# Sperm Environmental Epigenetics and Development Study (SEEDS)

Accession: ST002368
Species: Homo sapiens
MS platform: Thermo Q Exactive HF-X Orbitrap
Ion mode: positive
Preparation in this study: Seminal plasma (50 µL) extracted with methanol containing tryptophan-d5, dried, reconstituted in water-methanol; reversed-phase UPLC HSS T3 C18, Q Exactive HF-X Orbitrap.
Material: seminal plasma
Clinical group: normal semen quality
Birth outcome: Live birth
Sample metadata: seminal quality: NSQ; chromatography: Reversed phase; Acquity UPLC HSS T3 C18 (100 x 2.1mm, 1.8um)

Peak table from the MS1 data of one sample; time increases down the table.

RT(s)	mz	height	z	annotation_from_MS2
46	146.1176	3.2e7	-	C7H16NO2+
46	114.0914	3.0e7	-
47	158.0813	5.1e7	1
47	118.1227	3.1e7	-
48	190.0710	3.1e7	-	C7H12NO5+
48	98.9842	3.1e7	-
49	215.0161	1.1e8	-
49	101.0233	3.5e7	-
50	319.1398	3.2e7	1
51	277.1028	3.4e8	1	.gamma.-Glutamyl-L-glutamic Acid, C10H16N2O7 [M+H]+
51	267.1086	1.3e8	1
51	394.8583	4.3e7	3
52	160.1332	2.2e8	1	C8H18NO2+
52	249.1080	5.1e7	-	C9H17N2O6+
53	173.0921	5.0e7	1	C7H12N2O3 [M+H]+
53	314.6376	3.8e7	2
53	72.0807	3.1e7	-
54	369.1874	4.6e7	3
55	400.5179	7.6e7	3
55	118.0887	3.2e7	-
55	300.6401	3.0e7	-
57	72.0808	7.0e8	1
57	372.1875	1.4e8	1	C15H26N5O6+
57	315.1660	1.4e8	1	C13H23N4O5+
57	252.0953	3.0e7	-
58	118.0862	4.5e9	1
58	407.6515	3.2e7	2
59	204.1230	2.2e9	1	C9H18NO4+
59	230.1134	4.2e8	1
59	186.1125	1.0e8	1	C9H16NO3+
59	196.0604	8.5e7	1
59	85.0284	4.9e7	-
59	213.0869	4.3e7	1	C9H13N2O4+
59	195.0765	3.6e7	1	C9H11N2O3+
62	104.1070	8.6e7	-
62	224.6237	3.2e7	-
63	378.1505	3.2e8	1
63	373.1717	7.5e7	1	C15H25N4O7+
67	150.0584	3.2e8	1
68	139.0026	3.3e8	1
68	208.0604	2.0e8	1	C10H10NO4+
68	187.1078	6.4e7	-
68	130.0217	3.2e7	-
69	147.0288	3.6e8	1
69	193.0343	1.3e8	-	Citric acid, C6H8O7 [M+H]+
69	87.0077	3.6e7	1
70	104.1070	7.8e7	-
71	169.0357	1.0e9	1
71	472.6954	4.2e7	-
71	361.0624	3.5e7	-
72	116.0707	4.0e7	1
73	215.0162	1.1e9	1
73	139.0026	4.7e8	-	C6H3O4+
73	147.0289	2.4e8	1
73	187.1078	2.2e8	1
73	195.1109	1.4e8	-
73	308.0210	8.7e7	2
73	210.0608	5.6e7	1
73	407.0431	4.8e7	1
73	258.1084	4.7e7	1	C10H16N3O5+
75	129.0183	4.8e8	-
75	123.0553	5.7e7	-
75	212.0077	4.1e7	2
76	262.1283	8.7e7	1
77	137.0459	8.3e8	1
77	104.1070	7.5e7	-
78	396.1513	2.9e7	1
81	84.0444	7.4e7	-
81	131.0533	4.3e7	1
81	259.0923	3.5e7	1	C10H15N2O6+
82	166.0724	2.6e8	-	C6H8N5O+
82	306.1002	5.0e7	1
82	84.0444	4.8e7	-
82	337.1649	3.2e7	3
83	130.0500	5.3e8	1
83	235.0608	4.5e8	1
83	177.0578	2.1e8	1	C7H13O3S+
83	104.1070	8.3e7	-
83	335.0975	5.4e7	-	C13H19O10+
83	269.1607	3.9e7	-
85	130.0500	7.8e8	1
85	308.1457	5.4e7	2
85	96.0444	4.3e7	1	C5H6NO+
87	139.0027	4.6e7	1
87	197.0058	3.4e7	-
87	202.1802	3.0e7	-
88	217.1183	5.8e7	1	H-thr-pro-oh, C9H16N2O4 [M+H]+
89	185.6080	4.7e7	2
89	266.6398	4.6e7	-
90	310.1396	9.4e8	1	C14H20N3O5+
90	259.1036	5.1e7	-	Acadesine, C9H14N4O5 [M+H]+
92	104.1070	6.7e7	-
93	248.1490	3.4e8	-	CAR 4:0;O, C11H21NO5 [M+H]+
93	148.0474	3.8e7	1
93	356.1681	3.0e7	-
94	182.0812	9.9e9	1
94	136.0757	2.1e9	1	C8H10NO+
94	165.0546	1.7e9	1
94	91.0542	2.5e8	1
94	95.0492	1.8e8	-
94	363.1547	8.2e7	1	C18H23N2O6+
94	121.0648	8.0e7	-	C8H9O+
94	124.0475	6.9e7	1
94	137.0598	4.3e7	-
94	118.0652	2.9e7	1	C8H8N+
95	136.0758	1.7e9	1	C8H10NO+
95	91.0543	2.1e8	1
96	120.0526	3.6e7	1
96	182.0867	3.6e7	1
98	104.1070	5.5e7	-
101	104.1070	6.0e7	-
101	365.1671	6.0e7	2
104	113.0346	9.5e8	-	C4H5N2O2+
104	267.0585	3.1e8	1
104	245.0767	2.2e8	1
104	368.1562	4.3e7	1	C15H22N5O6+
104	441.2091	3.7e7	-	C18H29N6O7+
105	133.1053	4.8e8	1
106	86.0964	1.8e9	1
106	133.1052	4.4e8	1
106	104.1070	3.7e7	-
106	154.0839	3.3e7	-
106	134.1061	2.9e7	1
108	448.2037	4.2e7	1	C17H30N5O9+
114	132.1018	8.3e9	1
114	86.0964	1.4e9	1
114	133.0989	3.2e7	1
115	154.0838	1.1e8	1
116	104.1070	3.7e7	-
117	132.1018	4.8e9	1
117	86.0964	1.1e9	1
117	133.1052	4.1e8	1
120	133.1052	1.4e8	-
130	218.1387	4.9e8	1
135	331.1610	8.9e7	2
138	104.1070	3.5e7	-
139	364.1563	3.5e8	3
139	545.7314	7.1e7	2
141	132.1020	7.5e7	-
142	365.6592	3.0e7	2
147	395.6825	2.9e8	2
147	387.1813	8.2e7	2
147	387.4321	6.0e7	-
147	372.6671	5.2e7	2
152	386.2033	3.4e7	-
154	168.0632	1.2e8	1
154	86.0601	6.6e7	1
154	146.0813	6.4e7	1
155	370.7060	2.5e8	-
155	417.8656	6.5e7	-
157	259.6320	1.0e8	-
158	331.1610	3.7e8	2
158	322.1557	3.3e7	-
159	132.1019	3.8e7	-
159	413.4447	2.9e7	-
161	350.8149	3.4e7	-
165	132.1020	3.7e7	-
166	395.6825	1.0e8	2
166	361.1717	3.5e7	1
174	424.1931	1.8e8	2
174	262.1648	9.2e7	1	CAR 5:0;O, C12H23NO5 [M+H]+
178	375.1145	3.7e7	-
196	437.7144	3.5e7	1
196	437.9650	3.0e7	-
199	195.1234	8.0e7	-
200	166.0862	3.7e9	1
200	107.0492	3.7e7	-
201	167.0895	9.2e8	1
201	149.0597	6.9e7	1
202	120.0808	4.0e9	1	C8H10N+
202	103.0542	4.8e8	1
202	188.0681	1.6e8	1
202	247.1286	8.6e7	1	C10H19N2O5+
202	166.0909	4.6e7	1
202	91.0542	4.6e7	1
202	166.0816	4.4e7	-
202	166.0900	3.9e7	1
210	482.9720	3.6e7	-
210	482.7214	3.5e7	-
213	167.0563	5.7e7	-
213	100.0757	4.3e7	-
216	431.9694	1.9e8	2
216	432.2200	1.7e8	-
216	575.6237	9.8e7	3
216	486.2254	7.2e7	2
216	432.7213	3.0e7	-
218	479.2303	6.3e7	-
224	232.1541	9.7e8	-
225	233.1574	5.7e8	1
225	85.0284	7.0e7	1
225	173.0809	3.9e7	1	C8H13O4+
225	234.1583	3.1e7	1
228	311.1235	3.1e8	1	Glutamyltyrosine, C14H18N2O6 [M+H]+
235	245.6472	9.2e8	1
235	412.9771	1.5e8	-
235	490.2870	4.3e7	-	C21H40N5O8+
235	236.6418	3.1e7	-
236	247.1286	4.1e8	1	aspartylleucine, C10H18N2O5 [M+H]+
245	398.4736	8.0e8	-
245	398.7236	6.6e8	-
